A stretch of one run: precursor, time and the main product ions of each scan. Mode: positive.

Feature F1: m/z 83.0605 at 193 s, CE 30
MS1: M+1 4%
83.0605/100; 56.0499/2

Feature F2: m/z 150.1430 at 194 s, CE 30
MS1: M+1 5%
91.0694/100; 150.1430/28; 60.0811/9

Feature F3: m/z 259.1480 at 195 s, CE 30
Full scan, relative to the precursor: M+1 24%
214.1084/100; 200.9862/13; 128.0379/7; 70.9330/6; 120.0810/6

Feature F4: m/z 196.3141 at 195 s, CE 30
84.0446/100; 81.0701/84; 95.0858/83

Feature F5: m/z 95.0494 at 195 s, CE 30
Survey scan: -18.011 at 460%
95.0495/100; 67.0544/71

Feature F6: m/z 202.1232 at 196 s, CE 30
202.1229/100; 143.0706/91; 99.0443/4

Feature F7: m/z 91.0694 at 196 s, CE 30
91.0694/100; 83.2623/2; 65.0387/2

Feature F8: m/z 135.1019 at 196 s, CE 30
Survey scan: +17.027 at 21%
135.1004/100; 73.0648/78; 73.4855/53; 52.9018/45

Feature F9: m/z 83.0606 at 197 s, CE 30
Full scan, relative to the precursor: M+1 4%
83.0605/100; 56.0499/2

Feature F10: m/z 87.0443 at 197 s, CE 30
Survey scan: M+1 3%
87.0443/100

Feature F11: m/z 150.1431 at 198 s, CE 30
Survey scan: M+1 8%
91.0694/100; 150.1431/27; 60.0811/9

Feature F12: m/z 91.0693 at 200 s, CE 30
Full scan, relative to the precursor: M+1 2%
91.0694/100

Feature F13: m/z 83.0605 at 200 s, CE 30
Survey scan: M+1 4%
83.0605/100; 56.0498/2

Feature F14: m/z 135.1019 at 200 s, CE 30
73.0650/100

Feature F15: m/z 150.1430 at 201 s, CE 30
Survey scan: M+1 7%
91.0693/100; 150.1431/29; 60.0811/9

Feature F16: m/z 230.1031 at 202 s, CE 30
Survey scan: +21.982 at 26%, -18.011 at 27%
81.0337/100; 182.0818/48; 212.0921/41; 140.0709/23; 152.0703/21; 98.0605/21; 215.0954/20; 194.0822/20; 96.0440/14; 166.0861/10; 111.0434/6; 124.0868/6; 86.0597/6; 124.0758/5; 129.0536/5; 72.0443/4; 114.0541/4; 167.0681/4; 122.0604/3; 170.0812/3; 193.0009/3; 164.0709/3; 83.0489/3; 110.0600/3; 148.0876/3

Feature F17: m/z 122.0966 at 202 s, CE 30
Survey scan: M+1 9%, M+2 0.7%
122.0967/100; 107.0732/11

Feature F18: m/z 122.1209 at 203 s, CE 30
107.0732/100; 122.1179/11

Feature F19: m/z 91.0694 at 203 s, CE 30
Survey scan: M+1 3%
91.0694/100; 60.2678/1; 59.8472/1

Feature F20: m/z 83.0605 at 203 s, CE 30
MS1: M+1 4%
83.0606/100; 56.0499/2

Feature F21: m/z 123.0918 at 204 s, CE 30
108.0766/100; 107.0734/15; 82.0652/8

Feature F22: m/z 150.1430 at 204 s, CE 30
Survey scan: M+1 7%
91.0694/100; 150.1431/27; 60.0811/9

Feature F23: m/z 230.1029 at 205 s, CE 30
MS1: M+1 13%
230.1011/100; 81.0337/49; 182.0817/20; 212.0922/17; 140.0710/12; 152.0710/9; 98.0601/7; 194.0816/6; 96.0446/5; 166.0865/4; 129.0556/4; 215.0939/4; 188.0910/4; 111.0436/4; 124.0753/3; 72.0443/3; 97.0282/3; 114.0546/3; 202.1070/2; 83.0490/2; 86.0600/2; 95.0489/2; 74.0599/1

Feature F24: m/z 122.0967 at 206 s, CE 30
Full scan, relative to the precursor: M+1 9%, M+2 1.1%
122.0966/100; 107.0732/9

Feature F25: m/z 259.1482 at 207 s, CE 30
100.0756/100; 259.1471/89; 86.0964/23; 135.9298/20

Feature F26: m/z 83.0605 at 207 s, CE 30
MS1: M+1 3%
83.0605/100; 56.0499/2

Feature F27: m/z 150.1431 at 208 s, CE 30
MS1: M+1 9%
91.0694/100; 150.1431/28; 60.0812/9

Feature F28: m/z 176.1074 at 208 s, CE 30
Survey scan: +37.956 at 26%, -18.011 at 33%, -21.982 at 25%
176.1074/100; 176.0707/5

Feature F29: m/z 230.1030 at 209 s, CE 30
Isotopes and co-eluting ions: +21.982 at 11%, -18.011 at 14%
230.1001/100; 81.0336/47; 212.0922/22; 182.0817/21; 140.0708/13; 98.0600/10; 194.0816/10; 152.0706/9; 96.0444/7; 111.0442/4; 215.0935/4; 83.0493/2; 124.0760/2; 166.0867/2; 95.0490/2; 97.0288/2; 184.0966/2; 129.0542/2; 74.0601/2; 72.0444/2; 134.0612/2; 122.0597/2; 110.0601/2; 112.0758/2; 102.0546/2; 114.0555/2; 180.0651/2; 170.0806/1

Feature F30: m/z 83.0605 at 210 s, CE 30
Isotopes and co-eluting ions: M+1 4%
83.0605/100; 56.0498/2

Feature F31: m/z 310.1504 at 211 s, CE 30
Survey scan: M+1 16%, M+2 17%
199.0190/100; 292.1206/40; 230.1194/40; 251.0923/39; 167.0714/31; 264.1275/31; 69.0706/27; 134.9165/27

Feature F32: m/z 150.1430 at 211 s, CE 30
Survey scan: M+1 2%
91.0694/100; 150.1430/27; 60.0811/9

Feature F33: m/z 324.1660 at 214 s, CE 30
244.0975/100; 264.1251/26; 132.1016/23; 107.8958/21

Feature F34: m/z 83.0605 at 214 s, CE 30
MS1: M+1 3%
83.0605/100; 56.0498/2

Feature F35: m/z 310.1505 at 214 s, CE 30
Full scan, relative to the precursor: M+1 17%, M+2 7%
264.1230/100; 131.0702/34; 68.8926/32; 251.0929/28; 108.9797/27; 295.1122/27; 68.0964/26; 151.0230/24

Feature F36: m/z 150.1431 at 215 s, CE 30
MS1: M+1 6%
91.0694/100; 150.1428/24; 60.0811/8

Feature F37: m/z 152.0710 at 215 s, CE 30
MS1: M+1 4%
152.0709/100; 110.0599/1

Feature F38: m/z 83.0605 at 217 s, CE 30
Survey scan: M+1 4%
83.0605/100; 56.0498/2

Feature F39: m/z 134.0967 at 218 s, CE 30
134.0967/100; 94.0013/1; 114.1493/1; 97.9856/1

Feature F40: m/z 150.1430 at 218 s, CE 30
91.0693/100; 150.1429/30; 60.0811/9

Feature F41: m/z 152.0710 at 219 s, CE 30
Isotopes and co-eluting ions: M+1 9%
152.0709/100; 110.0603/1

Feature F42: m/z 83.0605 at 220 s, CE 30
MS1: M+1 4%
83.0605/100; 56.0499/2

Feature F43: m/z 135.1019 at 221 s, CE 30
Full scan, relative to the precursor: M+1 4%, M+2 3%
135.1003/100; 73.0648/25; 77.8774/20

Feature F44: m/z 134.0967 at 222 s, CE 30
134.0968/100; 132.0811/1; 79.7873/1

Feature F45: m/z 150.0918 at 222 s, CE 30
150.0917/100; 91.0694/16; 107.0731/14; 60.0810/1; 122.0604/1

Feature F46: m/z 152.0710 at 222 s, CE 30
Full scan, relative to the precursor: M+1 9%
152.0709/100; 110.0604/1

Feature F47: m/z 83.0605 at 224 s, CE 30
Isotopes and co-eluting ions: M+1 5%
83.0605/100; 56.0498/2

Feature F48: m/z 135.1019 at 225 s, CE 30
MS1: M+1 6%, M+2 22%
135.1011/100; 73.0649/20

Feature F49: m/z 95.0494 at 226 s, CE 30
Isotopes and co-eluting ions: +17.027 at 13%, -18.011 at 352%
95.0491/100; 67.0543/74

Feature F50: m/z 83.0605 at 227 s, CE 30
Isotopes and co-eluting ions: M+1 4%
83.0605/100; 56.0499/2

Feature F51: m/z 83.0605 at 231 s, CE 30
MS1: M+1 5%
83.0605/100; 56.0499/2

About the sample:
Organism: Homo sapiens
Acquired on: Thermo Q Exactive Plus Orbitrap
Study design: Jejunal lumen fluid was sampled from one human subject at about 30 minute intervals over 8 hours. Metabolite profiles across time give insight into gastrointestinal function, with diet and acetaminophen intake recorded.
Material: jejunum lumen supernatant
Method: HILIC, positive mode
Time: time point 11
This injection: factor: Time point 11
Study: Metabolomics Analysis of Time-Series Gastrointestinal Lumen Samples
